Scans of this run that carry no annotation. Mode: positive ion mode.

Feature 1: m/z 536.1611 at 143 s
299.0593[999], 281.0490[602], 149.0436[409], 415.0331[329], 344.9731[242], 359.0253[155], 167.0540[129], 221.0826[113], 520.9144[98], 223.0616[96], 341.0153[76], 239.0930[57], 326.9624[35], 225.0416[30], 91.0569[18], 503.1067[18], 355.0671[17], 283.0277[17].

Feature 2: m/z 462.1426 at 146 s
445.1118[999], 444.1860[217], 453.5335[62], 443.4346[50], 418.2828[42], 446.0756[36], 427.2265[36], 426.0356[34], 403.0295[29], 439.9522[23], 455.9632[21], 341.1695[21], 402.3469[20], 251.2014[19], 410.4572[18], 399.1044[16], 421.6634[15], 400.2418[15].

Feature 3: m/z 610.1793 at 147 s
285.0072[999], 355.0665[897], 299.0591[459], 221.0824[435], 149.0436[380], 239.0926[266], 281.0486[237], 400.9820[218], 344.9732[184], 91.0568[150], 418.9937[145], 167.0540[118], 268.9754[76], 225.0412[70], 415.0355[55], 341.0129[31], 266.9955[30], 432.7958[27].

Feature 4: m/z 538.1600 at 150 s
301.0565[999], 299.0595[807], 283.0461[665], 149.0437[623], 417.0309[539], 281.0489[536], 300.0590[414], 346.9709[396], 521.9149[370], 282.0490[255], 522.9109[227], 361.0243[214], 167.0542[211], 151.0403[189], 460.9481[155], 344.9716[117], 416.0327[112], 353.2661[111].

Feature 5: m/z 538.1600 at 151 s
521.1389[999], 505.0946[342], 520.3043[294], 282.9934[87], 281.0064[71], 433.1821[52], 528.9665[35], 281.9688[33], 353.2991[32], 339.2432[29], 519.2847[28], 522.0499[27], 503.1993[20], 522.9108[18], 494.2617[17], 504.1629[16], 529.7529[16], 464.1542[12].

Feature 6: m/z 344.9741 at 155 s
327.1237[999], 329.0287[188], 328.1728[94], 326.0897[61], 314.9913[43], 301.1945[32], 309.2309[28], 213.0438[27], 283.1695[24], 273.1755[19], 263.1754[19], 302.1894[17], 303.2743[15], 267.2944[15], 299.1761[14], 233.1539[14], 284.2799[12], 285.1206[12].

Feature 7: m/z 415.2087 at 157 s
119.0511[999], 397.1714[278], 295.0889[274], 415.2117[182], 277.1492[85], 398.1454[80], 127.0264[72], 132.9998[66], 371.2075[62], 227.1243[59], 327.0547[50], 247.0953[35], 279.1960[34], 91.1209[32], 251.2289[25], 372.6572[23], 328.0939[22], 151.0711[19].

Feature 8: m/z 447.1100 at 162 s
431.0812[999], 429.0894[741], 430.1772[189], 428.1445[55], 343.0931[51], 438.8831[47], 401.2372[34], 437.8529[33], 403.1706[25], 405.1854[23], 141.1177[22], 148.9492[22], 349.2222[21], 411.3292[19], 289.1202[19], 425.7856[16], 403.9841[15], 307.2830[14].

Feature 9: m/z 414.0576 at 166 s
414.0539[999], 301.1385[118], 395.0620[86], 189.0144[30], 302.1415[22], 396.0393[21], 396.0752[20], 171.0036[18], 386.0609[17], 175.0011[15], 110.0590[12], 342.0685[11], 323.0800[9], 92.0489[8], 373.0904[7], 207.0650[7], 341.0880[7], 385.0492[6].

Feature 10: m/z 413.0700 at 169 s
395.1426[999], 301.1495[606], 396.1693[501], 369.1726[170], 255.1781[143], 403.8138[120], 313.2198[119], 352.3974[102], 269.2167[94], 354.9891[84], 353.2656[77], 351.1455[72], 391.1351[70], 376.7428[69], 341.2737[60], 227.1957[60], 385.3173[51], 370.1782[46].

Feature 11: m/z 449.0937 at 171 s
432.2320[999], 431.2026[824], 433.1060[614], 430.2961[251], 393.1181[205], 405.1642[185], 413.3598[139], 441.0241[134], 440.0324[97], 414.1508[75], 295.2917[68], 389.2312[59], 337.2866[53], 442.7461[52], 419.9976[52], 313.3336[51], 351.2650[47], 375.2912[47].

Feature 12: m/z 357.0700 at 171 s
287.0043[999], 285.0072[222], 108.0435[154], 91.0567[153], 286.0076[131], 270.9732[62], 268.9941[47], 263.0424[41], 245.0781[33], 254.2038[26], 151.8082[25], 279.3278[24], 219.0871[24], 204.1394[23], 277.2789[21], 245.2531[21], 281.1989[20].

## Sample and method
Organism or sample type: Homo sapiens
Mass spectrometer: LTQ Orbitrap Velos
Preparation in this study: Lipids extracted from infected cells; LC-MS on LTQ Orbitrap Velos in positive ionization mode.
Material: cells
Treatment: mock infection
Time: 24 h post-infection
Dose: MOI 5
Method: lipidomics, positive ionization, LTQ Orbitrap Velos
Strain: 2B4
Title: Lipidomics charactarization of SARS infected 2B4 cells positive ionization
